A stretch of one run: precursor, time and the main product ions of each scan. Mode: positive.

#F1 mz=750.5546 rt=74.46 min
Peak m/z:
361.2701 364.1827 365.3622 366.2840 386.3461 387.2846 390.3041 465.5502 548.7743 561.6343 609.6705 631.8152 652.5862 689.5276 692.2153 705.6006 715.6379 722.7133 732.5947 733.7009 734.7587 740.8004
INTENSITY:
34 40 47 17 16 18 93 6 9 9 100 6 14 10 12 16 28 11 72 45 8 8

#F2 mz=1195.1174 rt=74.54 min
Peak m/z:
564.1624 675.2672 712.6306 760.9523 786.5552 816.7042 851.0150 895.0474 904.1530 974.2847 1051.3402 1054.4792 1067.6671 1076.0408 1084.1793 1121.4786 1137.9196 1145.3224 1154.2129 1178.1628 1178.9614 1181.7230
INTENSITY:
36 38 31 42 31 48 40 38 31 25 50 28 40 38 37 33 41 49 24 78 100 55

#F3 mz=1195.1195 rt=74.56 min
Peak m/z:
393.4123 491.9044 592.5486 611.6305 731.5444 785.2635 825.8944 841.5439 849.9188 883.8892 1011.9962 1054.9072 1123.3602 1148.1653 1149.7690 1155.4071 1158.2417 1160.3345 1173.1982 1177.2719 1178.0481 1195.1216
INTENSITY:
5 8 13 3 16 5 4 9 3 2 6 8 6 11 10 7 6 3 5 13 21 100

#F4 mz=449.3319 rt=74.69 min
Peak m/z:
141.0607 165.1337 255.1085 290.3213 291.2412 308.1819 309.1595 313.3649 335.3161 347.3099 351.7589 371.0467 375.4139 389.1024 391.4304 392.2679 393.4449 413.4863 431.4209 432.2969 433.2296 441.2515
INTENSITY:
14 5 6 12 32 7 7 6 5 5 6 6 8 15 8 6 5 5 100 20 6 7

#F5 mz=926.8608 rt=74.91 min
Peak m/z:
395.4551 405.2136 423.4215 437.5002 451.5386 457.3728 479.4763 485.4052 499.5343 507.5000 513.4138 517.3004 521.5249 541.5160 555.6313 569.4950 792.8813 797.0001 866.8514 908.2302 908.9319 917.1805
INTENSITY:
7 11 51 7 60 20 77 49 9 32 100 8 7 82 7 18 8 11 11 10 14 10

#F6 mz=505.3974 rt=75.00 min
Peak m/z:
151.1122 223.1575 281.2287 403.2098 445.4416 447.3397 463.7278 478.4703 487.3814 488.4362 489.2551 496.4960
INTENSITY:
5 4 7 5 6 19 5 13 100 20 5 5

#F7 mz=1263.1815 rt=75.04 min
Peak m/z:
327.2714 435.4176 464.3353 544.4416 546.5552 705.9796 729.0380 750.6053 822.8579 883.8660 905.0643 964.5350 1013.8773 1022.9073 1165.1807 1176.2233 1218.7708 1219.6290 1231.6340 1245.8101 1247.0970 1247.7894
INTENSITY:
8 8 7 8 9 8 9 9 12 12 8 9 7 9 15 7 12 9 7 26 100 9

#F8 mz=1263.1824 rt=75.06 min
Peak m/z:
571.4783 627.7753 667.7177 691.7218 803.8527 848.0023 925.8196 927.0426 978.4462 1051.0975 1076.9523 1122.1266 1166.1700 1201.6364 1203.1171 1205.2894 1217.4425 1220.5424 1229.3789 1244.4601 1245.6001 1246.4192
INTENSITY:
52 25 8 37 15 13 11 12 21 33 15 47 21 13 30 11 36 10 14 8 100 92

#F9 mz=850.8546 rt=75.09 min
Peak m/z:
353.4273 354.3560 367.3620 381.4121 382.3938 410.3725 452.4566 465.5616 479.5561 480.5414 493.5045 494.5629 507.5493 521.4810 522.5839 535.6166 536.5797 550.6675 578.6710 791.9916 833.7987 834.7460
INTENSITY:
29 54 29 45 44 27 20 29 44 60 40 38 100 25 53 68 48 27 27 23 54 28

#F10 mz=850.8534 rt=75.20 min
Peak m/z:
199.0993 311.1029 325.2574 353.3264 381.4324 507.6603 521.6377 535.6528 540.4988 551.4786 563.7202 566.4175 577.7415 617.8036 665.7895 747.9703 766.4158 816.0088 825.2203 832.7227 833.7528 834.3905
INTENSITY:
11 13 12 36 25 25 14 100 11 18 26 11 31 11 15 20 29 31 19 41 13 12

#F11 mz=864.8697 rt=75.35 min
Peak m/z:
367.4171 368.3967 381.3599 395.4674 423.4113 424.4098 451.4922 452.5492 479.5817 493.5872 494.9725 508.5968 521.5878 522.5952 535.7969 536.7294 564.9694 683.4535 767.6364 847.6339 848.6748 849.8077
INTENSITY:
25 36 9 28 67 34 39 24 100 22 18 95 19 22 51 61 10 25 9 25 10 9

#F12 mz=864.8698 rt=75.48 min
Peak m/z:
367.4523 395.4713 409.4177 423.3381 425.3982 451.4733 463.3576 479.4463 488.5189 507.5938 521.7634 535.5894 549.6328 563.6611 646.6462 683.7349 743.8014 782.6543 805.6272 820.7827 846.6852 847.5997
INTENSITY:
40 25 6 15 8 57 8 48 6 100 19 94 11 19 9 6 10 16 9 8 15 19

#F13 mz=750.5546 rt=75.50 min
Peak m/z:
266.2285 361.3082 364.2211 365.2259 366.3643 386.3831 390.2167 510.4252 609.4990 610.4592 652.6576 665.4670 669.3776 690.4708 691.6180 693.1265 695.7183 705.6292 707.6667 714.9989 732.7821 733.7142
INTENSITY:
6 22 48 56 21 6 100 7 88 8 8 10 6 13 8 7 7 6 8 25 78 52

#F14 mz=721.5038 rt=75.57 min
Peak m/z:
183.9978 293.2546 465.2932 485.0084 505.4382 575.0863 579.5710 580.6577 593.5611 595.5111 606.6934 623.6760 645.6808 661.5366 668.5243 675.5497 685.7114 691.3516 692.8634 703.5668 704.7574 709.5284
INTENSITY:
15 5 6 6 8 6 7 16 9 8 33 13 6 23 6 8 15 6 6 100 67 7

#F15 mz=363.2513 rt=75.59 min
Peak m/z:
99.0984 148.9597 195.0928 247.0724 265.1626 303.2534 307.0775 345.3388 346.2581
INTENSITY:
31 19 8 100 13 5 4 23 6

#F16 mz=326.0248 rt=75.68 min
Peak m/z:
224.9780 233.0358 266.0046 266.9887
INTENSITY:
31 4 42 100

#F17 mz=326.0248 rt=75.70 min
Peak m/z:
181.0775 185.1903 233.1700 241.2752 252.2835 253.1512 265.9619 267.1013 268.2364 269.2594 279.3014 284.2094 290.2149 298.2777 307.3234 308.3091 309.3243 316.1088
INTENSITY:
5 4 6 6 5 4 100 53 6 5 7 5 9 8 19 38 47 9

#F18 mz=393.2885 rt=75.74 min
Peak m/z:
112.8725 142.9885 148.9845 149.9953 151.0694 186.8906 198.0607 280.1891 281.1678 287.2812 305.0629 321.3297 333.2622 334.2403 335.2871 347.3518 350.3372 351.2736 365.2151 375.2295 376.2203 384.7630
INTENSITY:
10 7 34 22 20 7 10 23 45 7 12 8 24 7 17 10 16 10 9 100 26 10

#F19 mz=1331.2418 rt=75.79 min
Peak m/z:
355.3390 464.5285 546.5430 986.8857 1022.9626 1259.5886 1272.7601 1315.2799
INTENSITY:
4 9 6 5 5 4 5 100

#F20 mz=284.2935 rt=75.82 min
Peak m/z:
227.1490 247.3080 248.2018 249.2267 265.2028 266.2297 267.2075
INTENSITY:
4 6 47 20 5 100 36

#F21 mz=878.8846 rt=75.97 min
Peak m/z:
233.2307 409.6854 465.5461 507.2936 517.3468 535.6556 577.5211 579.5551 605.7202 622.3791 682.5107 741.5051 745.6619 755.7012 783.9520 820.6096 840.9188 844.0077 856.4302 859.3132 860.6862 861.7761
INTENSITY:
18 15 15 16 21 30 52 34 28 16 19 26 23 23 28 17 30 29 31 19 29 100

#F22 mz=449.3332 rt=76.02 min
Peak m/z:
86.0538 141.1209 142.1691 151.0049 207.1416 265.1031 281.0856 288.9121 290.0390 291.1736 308.2540 309.0670 329.1505 346.3817 348.4329 389.2043 395.4695 413.2594 417.2973 421.5001 431.3244 432.1749
INTENSITY:
6 18 16 5 5 5 5 17 36 37 17 7 6 6 6 20 6 6 5 7 100 17

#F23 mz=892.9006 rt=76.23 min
Peak m/z:
381.3107 417.2188 451.4256 479.5548 507.6006 535.6887 549.7996 563.6023 607.7080 691.1538 707.6138 736.4470 782.5984 805.6478 810.7886 833.9908 857.6805 865.2933 865.9712 874.7290 875.8141 884.1271
INTENSITY:
49 27 65 76 41 100 28 88 32 36 47 32 41 24 27 24 23 42 28 92 72 39

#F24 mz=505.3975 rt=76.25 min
Peak m/z:
122.9864 212.2579 218.9904 253.1685 305.1750 379.3314 393.3922 403.3364 420.0503 432.3438 445.4665 446.2598 447.4359 448.2516 460.2744 462.2414 469.3283 478.3811 487.5499 488.4133 489.2672 496.9181
INTENSITY:
9 7 6 6 6 7 9 9 6 6 35 19 31 6 7 7 18 30 100 44 8 33

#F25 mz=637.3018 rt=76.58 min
Peak m/z:
123.0417 131.1742 196.1870 197.7985 337.0230 378.9101 393.0841 525.1772 531.3820 581.2405 637.3009
INTENSITY:
5 6 5 5 10 6 13 33 6 100 16

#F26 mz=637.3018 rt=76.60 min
Peak m/z:
525.1542 581.2788 619.4918
INTENSITY:
4 100 11

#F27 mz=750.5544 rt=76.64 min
Peak m/z:
361.1600 364.2281 365.2355 366.2105 386.3386 387.2804 390.2064 430.5211 519.6775 609.6189 652.4966 689.8809 690.6659 692.6632 705.5112 707.7065 714.4443 722.9078 732.0972 732.7162 733.6614 741.3158
INTENSITY:
14 30 31 10 14 26 98 6 6 100 7 6 12 16 6 17 13 8 10 67 61 7

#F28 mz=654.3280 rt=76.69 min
Peak m/z:
283.2516 395.3179 412.3465 434.1703 495.6039 509.0512 510.5377 519.2753 522.3247 535.3799 546.1378 569.4688 591.3787 594.3664 595.8979 596.5320 608.9610 618.1224 619.4995 622.5576 636.3439 637.4091
INTENSITY:
16 10 9 9 9 9 10 8 9 10 8 14 11 31 18 16 15 10 9 17 54 100

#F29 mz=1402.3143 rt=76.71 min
Peak m/z:
579.6625 618.9452 656.5381 670.5448 711.7861 851.4296 956.0037 1192.1775 1195.1852 1207.9998 1270.3677 1289.2297 1303.5286 1305.1497 1310.4136 1340.6467 1344.9069 1365.1997 1380.3766 1383.7976 1384.4943 1385.3746
INTENSITY:
29 34 31 21 30 33 27 33 39 23 37 24 35 34 27 29 24 23 51 32 81 100

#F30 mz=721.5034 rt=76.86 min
Peak m/z:
184.0464 431.2968 443.2590 578.7507 579.7759 580.7155 586.5568 594.6653 595.5157 600.0896 606.6638 619.7068 621.7837 623.4812 658.9445 660.6736 661.4995 663.5244 685.7629 686.6738 703.6935 704.5936
INTENSITY:
21 17 17 16 33 87 21 22 29 18 57 14 22 24 21 17 47 34 27 24 87 100

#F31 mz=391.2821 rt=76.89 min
Peak m/z:
113.0645 149.0049 166.9934 261.0095 279.1302
INTENSITY:
29 90 19 22 100

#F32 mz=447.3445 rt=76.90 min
Peak m/z:
99.1343 141.0589 149.0127 289.0613 307.1494 429.3860
INTENSITY:
9 60 4 100 25 4

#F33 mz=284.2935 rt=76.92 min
Peak m/z:
199.2491 214.1295 248.2275 249.2292 266.2554 267.3008 284.2912
INTENSITY:
5 4 55 18 98 34 100

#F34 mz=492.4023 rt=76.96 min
Peak m/z:
432.3409 447.3261 474.3484 475.3395 483.5357
INTENSITY:
4 100 17 11 4

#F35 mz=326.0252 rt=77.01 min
Peak m/z:
223.9773 224.9780 266.0046 266.9887
INTENSITY:
4 31 40 100

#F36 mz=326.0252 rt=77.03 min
Peak m/z:
183.0496 226.1680 265.9539 266.9828 267.8771 280.2279 307.2731 308.2057 309.2897
INTENSITY:
7 4 100 27 6 4 8 31 12

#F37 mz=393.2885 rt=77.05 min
Peak m/z:
113.0036 150.0108 167.0279 237.0264 239.1618 263.1466 265.2587 279.0826 280.0859 287.0321 303.2235 304.2604 305.1971 319.1317 333.2747 335.2154 347.2586 351.1283 357.3754 375.2971 376.3780 393.2918
INTENSITY:
5 8 10 5 5 7 5 8 6 5 6 5 7 5 39 10 5 7 10 100 25 73

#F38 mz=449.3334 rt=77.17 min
Peak m/z:
123.0859 141.1385 142.1681 190.9921 237.2389 290.2133 291.1883 308.2290 309.2248 351.3419 361.3149 377.3315 387.3286 388.4029 391.3706 393.1220 407.3856 413.2909 431.3184 432.2954 433.3876 440.4603
INTENSITY:
11 18 12 5 8 22 28 13 12 7 9 7 9 9 7 8 15 6 100 24 10 7

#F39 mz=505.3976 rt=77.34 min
Peak m/z:
123.0602 157.0621 241.1985 253.2761 311.3566 329.1661 355.1229 391.3079 403.2942 420.4455 431.2699 445.5153 446.3192 447.2299 460.2905 469.3765 470.3164 474.3785 478.1822 487.4502 488.3495 497.0481
INTENSITY:
12 6 11 10 7 9 6 8 6 10 14 27 9 32 11 24 14 6 8 100 59 39

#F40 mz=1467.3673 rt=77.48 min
Peak m/z:
339.2469 364.2684 373.2457 660.5505 687.9468 688.6029 712.4538 826.0278 848.9479 885.9489 1036.1210 1128.0599 1165.3104 1211.1564 1371.6971 1397.4806 1410.5620 1432.0619 1440.0630 1451.4534 1463.4032 1467.3552
INTENSITY:
7 8 8 5 11 6 10 8 8 6 8 6 7 7 8 5 8 9 6 78 22 100

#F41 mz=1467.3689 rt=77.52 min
Peak m/z:
747.8480 817.8566 853.3831 875.6268 901.4688 1011.9597 1157.9037 1212.1036 1218.3098 1219.2295 1348.4906 1368.2913 1375.3260 1381.7485 1382.5748 1408.5686 1412.6912 1415.5652 1422.5875 1425.0718 1426.4843 1450.3942
INTENSITY:
14 34 16 15 22 19 34 31 15 23 15 26 14 20 26 38 21 18 19 17 17 100

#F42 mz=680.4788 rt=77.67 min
Peak m/z:
325.1421 468.5118 534.2966 547.5127 567.3926 568.4220 593.9232 595.3953 608.4205 617.4418 620.5493 623.3647 624.4323 634.5611 636.2887 645.7000 652.8521 658.3807 661.6994 662.5487 663.5291
INTENSITY:
9 7 5 7 7 12 8 5 6 10 8 7 65 4 7 5 4 5 8 100 47

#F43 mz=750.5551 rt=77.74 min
Peak m/z:
361.2896 364.3044 365.2805 366.3525 386.3329 387.3624 390.3053 609.5492 635.8923 652.4712 653.5596 663.5546 665.3994 687.6532 689.8151 690.6675 692.7251 707.5623 731.9258 732.5999 733.5997 741.4703
INTENSITY:
23 39 42 19 20 21 100 87 8 11 7 8 7 9 7 10 10 16 8 63 21 14

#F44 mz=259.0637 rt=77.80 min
Peak m/z:
90.1176 99.1090 121.0159 123.1302 129.0884 140.9622 171.0213 175.0514 183.0202 185.0394 195.1838 197.1739 199.0665 211.2317 213.1996 217.1383 227.1696 229.2330 231.2733 240.2231 241.1973 242.0976
INTENSITY:
13 6 7 7 6 6 6 33 8 34 15 6 36 10 31 18 11 6 24 32 100 9

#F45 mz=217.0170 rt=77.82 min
Peak m/z:
115.0758 143.1481 146.9969 155.0669 157.1049 158.1032 160.1938 172.1295 173.1111 175.0845 176.0619 187.1794 189.1215 199.1484
INTENSITY:
7 16 13 34 100 21 5 6 10 10 7 9 5 72

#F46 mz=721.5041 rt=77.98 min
Peak m/z:
281.2355 443.4567 517.2225 537.4105 580.6602 594.9117 606.5917 615.9675 623.5682 636.1792 639.5942 658.7303 661.5128 675.9885 685.6068 688.8457 689.7777 691.7592 694.4630 702.9951 703.7020 704.6832
INTENSITY:
16 23 17 22 77 17 100 17 43 36 21 27 43 21 52 21 25 36 19 29 96 70

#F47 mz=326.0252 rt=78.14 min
Peak m/z:
223.9773 224.9779 266.0046 266.9886
INTENSITY:
4 31 40 100

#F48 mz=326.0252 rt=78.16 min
Peak m/z:
194.0315 238.1299 263.1322 265.1908 265.9597 266.9997 280.2233 281.2713 290.2856 298.2045 307.3138 308.2759 309.2733
INTENSITY:
5 7 5 6 100 47 12 7 6 5 8 21 14

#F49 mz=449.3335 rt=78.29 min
Peak m/z:
95.0854 106.8602 109.1000 150.0264 207.9665 398.9810
INTENSITY:
75 63 90 94 100 74

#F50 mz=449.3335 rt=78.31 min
Peak m/z:
85.1223 123.1012 141.1257 142.1445 205.1268 289.2309 290.2507 291.1657 308.1708 309.1822 319.2730 352.3508 361.2622 389.2666 390.2747 391.2580 405.3704 407.1784 431.4151 432.3050 433.4948 449.3341
INTENSITY:
7 6 21 12 5 20 13 18 11 9 6 8 7 24 6 8 5 5 65 16 5 100

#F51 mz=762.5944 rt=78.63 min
Peak m/z:
183.9521 185.0668 186.0667 378.2788 577.6508 621.6142 663.5273 719.4242 744.2484 745.1423 745.8729
INTENSITY:
100 8 4 5 9 7 6 5 6 13 12

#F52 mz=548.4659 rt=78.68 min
Peak m/z:
264.2155 282.2427 305.1205 306.1848 341.3209 419.2997 436.3291 437.6804 460.7844 463.1809 466.2127 467.3651 475.2637 488.2904 489.2665 490.4576 512.5920 513.4584 518.6311 530.5522 531.4440 539.9729
INTENSITY:
45 14 13 13 13 7 6 8 8 7 5 6 45 13 17 8 9 12 11 100 54 31

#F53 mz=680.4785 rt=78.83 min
Peak m/z:
224.1004 437.1555 462.2798 490.4442 526.5256 557.4360 568.3477 570.5274 595.1324 606.5427 607.5275 620.2881 622.2334 623.4924 624.4505 634.3873 635.4785 644.1672 662.4725 663.5120 664.2125 671.4042
INTENSITY:
5 5 5 5 5 4 5 6 20 6 7 10 7 17 53 5 7 6 100 50 9 8

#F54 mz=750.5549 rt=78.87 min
Peak m/z:
184.1710 361.3397 364.2359 365.2285 366.3121 385.4182 386.2786 387.3394 390.2526 608.8452 609.6200 652.5115 665.1028 690.4347 691.8478 692.8905 705.6923 707.5355 714.6749 731.4414 732.5800 733.7325
INTENSITY:
9 31 49 38 22 20 17 28 100 15 76 26 9 15 13 9 14 28 10 16 73 39

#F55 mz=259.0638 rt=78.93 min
Peak m/z:
114.9310 127.0591 149.0877 157.0656 175.1566 182.0161 183.1269 185.0055 189.9271 196.2050 199.2023 200.1541 203.2000 213.1530 216.0746 217.0314 217.9315 227.1558 229.0408 230.1273 231.0551 241.1990
INTENSITY:
9 13 31 16 15 7 13 22 8 7 45 12 30 89 30 29 9 10 10 36 24 100

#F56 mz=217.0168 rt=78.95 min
Peak m/z:
129.0216 147.0692 155.0984 157.0773 157.9803 159.1429 161.0575 172.9993 199.1328 200.1684
INTENSITY:
6 17 50 100 14 16 15 28 72 8

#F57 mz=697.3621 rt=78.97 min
Peak m/z:
305.2958 311.3663 312.3367 323.3279 339.8720 577.6005 589.5455 599.5365 609.4723 612.1942 623.4197 637.3381 678.8013 679.5941 680.3787
INTENSITY:
5 21 9 28 6 20 7 100 5 5 5 17 11 23 39

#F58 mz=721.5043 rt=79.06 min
Peak m/z:
184.0529 427.1486 534.4551 540.1069 577.4933 580.5923 589.5038 595.3580 606.6716 623.4476 633.5138 634.8777 636.4238 639.3531 647.3484 661.4286 663.3490 675.7021 702.8179 703.7019 704.5315 712.1427
INTENSITY:
36 19 26 17 20 41 17 25 25 58 17 26 26 25 52 37 54 45 66 100 73 35

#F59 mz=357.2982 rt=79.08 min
Peak m/z:
114.9909 133.0540 165.2050 209.0554 211.2332 224.9558 245.1494 267.8904 269.0598 270.2314 272.1449 281.2910 283.2052 285.0714 296.9717 299.2285 311.3196 315.1959 327.3865 339.2090 340.1401 357.3025
INTENSITY:
24 14 10 15 16 18 45 14 13 9 16 13 16 13 27 24 16 9 13 100 14 68

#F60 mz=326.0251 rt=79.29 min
Peak m/z:
223.9771 224.9779 266.0047 266.9886
INTENSITY:
5 32 40 100

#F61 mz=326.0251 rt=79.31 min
Peak m/z:
207.0685 208.1147 233.0842 265.9478 266.9203 267.7424 280.1346 289.1890 291.0928 307.2460 308.2277 309.2432
INTENSITY:
5 6 5 100 44 5 8 7 5 10 35 24

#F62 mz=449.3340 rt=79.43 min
Peak m/z:
141.1532 142.1391 143.1729 151.0680 249.2027 290.2681 291.1284 309.1917 333.3623 337.3668 347.2450 362.2389 386.4121 387.3244 389.3000 390.3353 391.2520 405.3618 407.4943 413.3869 431.3552 432.2290
INTENSITY:
7 10 7 6 5 16 15 7 5 5 6 7 5 10 18 6 7 5 7 5 100 15

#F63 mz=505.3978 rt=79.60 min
Peak m/z:
271.3164 347.3753 377.3635 379.0454 392.0992 395.1204 417.2782 420.4125 429.3336 431.1372 443.4561 445.3871 447.2149 463.1494 469.5481 470.3959 477.5104 478.3554 487.3959 488.4147 489.1972 496.7112
INTENSITY:
6 4 4 5 6 5 12 8 8 9 4 17 15 7 15 5 5 9 100 28 7 13

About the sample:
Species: Mus musculus
Mass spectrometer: LTQ Orbitrap Velos
Study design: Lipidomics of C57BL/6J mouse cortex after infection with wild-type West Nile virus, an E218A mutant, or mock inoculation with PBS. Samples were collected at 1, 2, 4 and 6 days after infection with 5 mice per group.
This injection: material: brain cortex; treatment: wild-type West Nile virus; method: LC-MS/MS lipidomics, positive mode, C18 150 mm; strain: C57BL/6J; extract: MPLEx chloroform/methanol, lipid phase; time: 4 days
Project: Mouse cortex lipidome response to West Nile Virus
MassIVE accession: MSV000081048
